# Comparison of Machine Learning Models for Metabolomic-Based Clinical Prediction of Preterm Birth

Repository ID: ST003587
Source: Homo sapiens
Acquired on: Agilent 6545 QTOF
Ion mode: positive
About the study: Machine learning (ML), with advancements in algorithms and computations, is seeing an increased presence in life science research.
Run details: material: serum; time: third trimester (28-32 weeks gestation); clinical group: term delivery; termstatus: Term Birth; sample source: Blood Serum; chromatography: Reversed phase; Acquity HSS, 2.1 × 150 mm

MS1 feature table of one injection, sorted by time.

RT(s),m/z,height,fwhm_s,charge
321,221.114,3.7e3,5,1
321,223.093,3.2e3,8,-
321,449.233,8.5e2,8,-
322,245.114,2.3e3,3,1
322,265.103,1.6e3,11,-
323,275.088,1.1e3,6,-
323,240.193,7.5e2,3,-
323,267.120,3.3e3,4,1
323,153.090,1.8e3,11,-
323,125.541,1.6e3,12,-
324,209.048,1.8e3,10,-
324,125.096,1.0e3,12,-
324,223.130,3.8e3,3,1
324,277.140,1.2e3,9,-
325,197.117,1.3e3,4,-
325,171.101,1.3e3,13,-
325,215.065,3.6e3,10,-
325,219.098,3.0e3,3,1
325,305.134,9.1e2,14,-
325,213.119,7.3e2,3,-
325,523.307,3.0e3,7,1
325,331.171,9.0e2,12,-
326,167.038,1.2e3,9,-
326,112.084,9.8e2,10,-
326,237.109,4.6e3,4,1
326,194.086,2.9e3,12,-
326,211.093,1.7e3,6,-
326,272.163,1.4e3,4,-
326,286.200,2.0e3,4,-
327,209.114,4.8e3,4,1
327,163.133,3.7e3,3,1
327,247.087,1.5e3,3,-
327,315.142,7.8e2,7,-
327,145.017,7.9e2,3,-
328,232.190,1.2e3,4,-
328,101.043,7.4e2,4,-
328,241.104,4.5e3,4,1
328,221.078,2.0e3,4,-
328,274.177,8.4e2,5,-
328,241.203,1.6e3,5,2
329,279.119,2.0e3,9,1
329,312.177,1.3e3,3,-
329,313.124,8.6e2,4,-
329,213.049,1.0e3,4,-
329,288.195,7.4e2,4,-
330,309.165,1.3e3,9,-
330,123.080,2.7e3,4,1
330,282.205,1.3e3,4,-
330,287.145,1.2e3,6,-
330,255.157,7.6e2,6,-
330,273.168,3.1e3,4,-
331,233.075,1.2e3,4,-
331,134.546,1.6e3,3,-
331,227.059,1.5e3,3,-
331,139.006,7.5e2,4,-
331,165.067,7.3e2,3,-
331,309.130,1.7e3,6,-
332,567.333,1.9e3,7,1
332,191.115,7.7e2,8,-
333,372.237,1.7e3,3,1
333,215.127,1.4e3,4,-
333,277.102,7.3e2,5,-
333,154.122,5.2e3,3,1
333,216.195,9.7e2,3,-
334,259.141,1.3e3,6,-
334,101.059,1.0e3,6,-
334,235.153,9.8e2,5,-
335,297.130,4.6e3,6,1
335,244.169,1.4e3,4,-
335,375.197,1.4e3,8,1
335,241.104,3.9e3,4,1
335,355.135,1.3e3,5,-
335,160.991,3.1e3,4,-
335,202.017,1.9e3,3,-
335,208.034,1.3e3,4,-
335,260.164,1.3e3,3,-
336,311.145,5.5e3,12,1
336,197.115,1.3e3,5,-
336,329.155,1.3e3,10,-
336,213.073,8.1e2,4,-
336,231.170,1.5e3,4,-
336,331.150,2.1e3,3,1
336,287.175,1.4e3,4,-
336,611.359,1.2e3,7,1
337,267.119,2.3e3,17,1
337,410.213,1.2e3,3,-
337,285.166,2.6e3,4,1
337,388.231,5.4e3,3,1
337,345.187,3.3e3,5,1
337,205.083,2.6e3,4,-
337,288.195,2.2e3,4,1
338,271.114,3.5e3,5,1
338,293.135,2.3e3,6,1
338,319.151,1.1e3,3,-
338,275.079,2.6e3,3,-
338,210.102,2.6e3,3,2
338,213.110,2.6e3,5,-
338,292.069,1.1e3,4,-
338,191.128,9.6e2,3,-
338,238.142,7.3e2,4,-
338,131.001,2.8e3,3,-
338,135.554,2.2e3,4,-
338,172.027,1.1e3,4,-
338,201.096,8.0e2,4,-
338,71.086,7.9e2,3,-
338,188.000,7.9e2,3,-
339,217.081,2.2e3,5,1
339,109.101,1.7e3,7,-
339,99.080,1.2e3,4,-
339,155.106,9.0e2,6,-
339,127.112,7.4e2,6,-
339,167.118,4.1e3,4,-
339,265.140,2.0e3,7,-
339,307.150,1.6e3,7,-
339,162.091,1.3e3,3,-
339,419.223,1.1e3,8,-
339,184.073,1.1e3,3,-
339,319.113,7.6e2,4,-
339,275.101,2.4e3,4,-
339,186.221,2.3e3,4,1
339,199.094,8.1e2,9,-
339,105.033,8.1e2,4,-
340,208.130,2.0e3,8,-
340,126.548,1.0e3,7,-
340,305.098,7.9e2,6,-
340,303.119,7.9e2,5,-
340,356.205,2.4e3,3,1
340,378.187,8.5e2,4,-
341,253.104,3.8e3,4,1
341,234.112,2.7e3,3,-
341,122.096,1.1e3,6,-
341,235.130,1.1e3,4,-
341,266.136,1.0e3,3,-
341,273.120,8.9e2,3,-
341,188.106,8.0e2,3,-
341,177.088,1.3e3,6,-
342,198.148,4.8e3,4,1
342,158.190,8.3e2,4,-
343,224.185,9.4e2,4,-
343,271.151,3.4e3,11,-
344,207.159,5.2e3,3,1
344,267.156,1.2e3,5,-
344,365.155,1.0e3,6,-
344,285.130,1.2e3,5,-
344,192.065,7.5e2,4,-
345,232.094,6.3e3,3,1
345,280.164,8.9e2,4,-
345,278.174,7.7e2,3,-
345,176.071,1.1e3,3,-
346,253.140,4.0e3,4,1
346,245.174,1.2e3,4,-
346,299.145,2.3e3,5,-
346,224.126,1.2e3,4,-
346,365.119,1.2e3,4,-
346,463.249,9.7e2,8,-
346,397.145,5.2e3,5,1
346,355.125,2.9e3,3,1
346,369.150,2.6e3,4,1
347,301.118,1.2e3,3,-
347,183.078,5.9e3,3,1
347,98.984,2.5e3,3,-
347,310.200,2.2e3,4,1
347,309.225,1.3e3,6,-
347,273.166,1.1e3,3,-
347,174.091,9.9e2,5,-
347,210.112,5.1e3,3,1
347,164.083,9.8e2,3,-
348,246.094,1.4e3,3,-
348,537.323,4.4e3,7,1
348,343.135,2.7e3,3,1
348,301.161,1.7e3,11,-
348,257.099,1.1e3,19,-
348,238.141,3.7e3,4,-
349,311.109,7.6e2,7,-
349,300.215,2.1e3,3,-
349,200.127,2.0e3,3,-
349,169.086,1.0e3,14,-
349,287.145,2.8e3,10,-
349,359.008,8.3e2,4,-
350,269.099,4.0e3,5,-
350,112.990,1.0e3,5,-
350,251.089,2.9e3,9,-
350,206.114,1.4e3,4,-
350,281.098,2.1e3,4,-
350,202.112,1.7e3,3,2
351,172.028,4.3e3,5,-
351,482.189,4.3e3,3,1
351,434.158,3.0e3,3,1
351,247.085,2.8e3,3,-
351,191.128,2.6e3,3,1
351,235.092,2.6e3,6,-
351,405.205,2.0e3,2,-
351,225.109,1.8e3,4,-
351,155.038,1.6e3,4,-
351,218.087,1.5e3,3,-
351,212.097,1.5e3,4,-
351,297.170,1.3e3,3,2
351,343.066,1.1e3,4,-
351,425.211,1.0e3,3,-
351,419.194,8.7e2,2,-
351,297.061,8.5e2,3,-
351,99.080,5.8e3,5,1
351,205.083,5.1e3,4,1
351,292.069,4.8e3,5,1
351,188.000,2.7e3,5,-
351,219.098,1.6e3,7,-
351,136.056,1.5e3,5,-
351,273.109,1.1e3,3,-
351,346.163,1.0e3,3,-
351,229.076,1.0e3,4,-
351,290.043,9.8e2,6,-
351,321.123,9.7e2,3,-
351,337.093,9.5e2,3,-
351,223.048,9.3e2,3,-
351,313.125,8.7e2,8,-
351,156.068,8.1e2,5,-
351,291.051,7.5e2,4,-
351,71.085,2.8e3,5,-
352,237.109,2.6e3,7,-
352,161.063,1.8e3,5,-
352,375.234,3.5e3,7,1
352,329.192,3.0e3,6,1
352,203.066,2.3e3,3,1
352,86.517,9.6e2,5,-
352,507.275,7.9e2,9,-
352,241.140,8.9e2,15,-
353,241.104,5.9e3,4,1
353,194.088,1.1e3,3,-
353,240.092,9.5e2,11,-
353,283.151,5.5e3,4,1
353,581.349,3.1e3,8,-
353,174.185,1.3e3,4,-
354,259.151,4.5e3,3,1
354,179.598,1.5e3,3,2
354,211.095,1.7e3,8,-
354,105.051,1.7e3,4,-
354,388.231,1.3e3,3,-
354,214.075,1.1e3,3,-
354,240.128,9.7e2,6,-
354,129.091,7.9e2,4,-
354,363.272,1.3e3,2,-
355,305.135,7.6e2,5,-
355,355.125,3.0e3,3,1
355,84.538,7.7e2,5,-
356,229.141,5.1e3,4,1
356,301.118,1.1e3,4,-
356,222.146,1.1e3,4,-
357,279.156,2.2e3,12,-
357,148.075,1.1e3,3,-
357,251.184,8.0e2,3,-
357,149.060,4.2e3,3,1
357,625.375,1.9e3,8,1
357,105.033,1.2e3,4,-
357,419.260,5.2e3,9,1
358,327.176,9.0e2,5,-
358,152.016,2.2e3,3,1
359,195.099,4.0e3,4,1
359,139.111,1.0e3,4,-
359,310.200,1.0e3,3,-
359,243.156,2.7e3,6,1
359,326.193,2.0e3,3,-
359,144.138,1.8e3,4,-
360,217.081,1.1e3,12,-
360,209.078,8.7e2,4,-
360,262.140,8.1e2,4,-
360,126.549,8.2e2,8,-
361,125.541,9.2e2,4,-
361,669.401,1.0e3,7,1
361,346.195,9.5e2,8,2
361,295.150,2.7e3,9,-
361,283.114,2.3e3,4,1
361,166.122,7.5e2,4,-
362,265.188,9.2e2,3,-
362,271.151,2.4e3,7,1
362,239.028,9.1e2,3,-
363,463.286,6.1e3,9,1
363,341.155,8.3e2,8,-
363,217.046,7.9e2,3,-
363,149.023,3.1e3,4,-
363,181.122,1.8e3,5,-
363,227.089,1.6e3,4,-
364,259.093,8.7e2,5,-
364,321.129,8.7e2,5,-
364,368.208,1.1e3,8,2
364,246.205,8.8e2,3,-
364,352.172,1.5e3,3,-
365,235.130,4.1e3,10,-
365,327.140,7.9e2,3,-
365,167.106,7.7e2,4,-
365,223.093,1.7e3,5,-
365,261.108,1.7e3,6,-
365,313.161,1.5e3,9,1
365,111.080,1.4e3,4,-
365,296.182,9.4e2,6,-
365,177.148,7.2e2,4,-
365,247.153,1.6e3,4,-
365,304.225,8.8e2,3,-
366,163.567,1.8e3,5,-
366,143.054,1.5e3,4,-
366,317.192,8.6e2,4,-
366,291.118,2.3e3,8,1
366,236.126,1.7e3,3,-
367,257.135,1.2e3,8,-
367,319.114,8.6e2,9,-
367,172.133,2.0e3,3,-
367,193.062,1.7e3,5,2
367,213.575,8.9e2,5,-
367,329.158,1.1e3,5,-
367,147.043,7.3e2,4,-
368,507.312,6.1e3,8,-
368,307.150,3.1e3,4,1
368,192.100,1.2e3,3,-
368,287.146,9.1e2,6,-
368,157.084,8.9e2,8,-
368,231.059,8.2e2,4,-
368,255.120,4.3e3,4,1
368,271.148,2.0e3,6,-
368,178.086,1.6e3,3,-
368,390.221,1.1e3,8,-
369,253.140,2.8e3,9,1
369,263.124,1.6e3,8,-
369,508.315,1.2e3,9,1
369,295.114,3.7e3,8,-
369,247.093,1.0e3,4,-
369,277.104,9.7e2,5,-
369,141.554,7.5e2,4,-
369,185.116,7.4e2,6,-
369,225.109,3.2e3,4,-
369,287.182,2.0e3,6,-
370,301.161,5.8e3,5,1
370,164.107,1.7e3,4,-
370,285.097,1.0e3,4,-
371,552.342,1.1e3,9,-
371,208.094,6.3e3,4,1
371,171.101,7.8e2,4,-
372,551.338,5.8e3,8,-
372,303.119,4.5e3,4,1
372,347.158,1.6e3,4,1
372,125.096,1.3e3,4,-
372,265.140,2.3e3,9,-
372,211.093,1.9e3,4,-
372,412.234,7.9e2,8,2
372,233.076,1.1e3,4,-
372,147.080,8.6e2,6,-
373,312.178,1.1e3,4,-
374,233.114,4.1e3,8,1
374,200.164,7.5e2,4,-
374,209.078,1.2e3,6,-
374,302.231,4.4e3,3,1
374,241.140,9.7e2,8,-
375,236.128,1.3e3,4,-
375,327.176,4.9e3,4,1
375,595.364,4.0e3,8,1
376,305.135,1.4e3,7,-
376,237.109,5.8e3,4,1
376,341.192,7.5e2,4,-
376,180.048,1.5e3,4,-
376,231.098,1.5e3,9,-
376,362.230,7.8e2,3,-
377,337.124,6.0e3,4,1
377,323.145,2.4e3,8,-
377,205.083,2.2e3,4,-
377,521.291,7.3e2,10,-
378,311.182,1.2e3,8,-
378,186.148,1.0e3,3,-
378,205.131,1.0e3,4,-
378,197.562,9.7e2,4,-
378,639.390,3.0e3,8,1
378,355.171,1.4e3,4,-
378,264.156,1.3e3,3,-
378,198.082,8.0e2,4,-
378,214.158,1.2e3,4,-
379,303.119,3.1e3,4,-
379,105.033,1.5e3,3,-
379,255.120,4.3e3,3,1
379,242.175,2.3e3,4,1
379,227.127,1.5e3,7,-
379,275.124,8.3e2,12,-
380,223.093,3.4e3,4,1
380,285.166,1.5e3,4,-
380,149.059,9.9e2,5,-
380,179.104,8.4e2,10,-
380,303.083,2.8e3,3,1
380,247.093,2.9e3,4,1
380,339.176,1.9e3,4,-
380,341.155,1.5e3,4,-
380,133.064,1.4e3,4,-
380,253.104,1.0e3,9,-
380,499.249,7.5e2,4,-
381,261.109,6.2e3,4,1
381,326.981,9.0e2,4,-
381,126.549,8.4e2,4,-
381,155.106,7.4e2,5,-
381,127.112,7.3e2,3,-
381,363.215,1.6e3,4,1
382,340.208,8.9e2,4,-
382,209.114,4.0e3,5,1
382,289.103,2.2e3,7,-
382,353.202,1.5e3,9,-
382,683.416,1.5e3,8,1
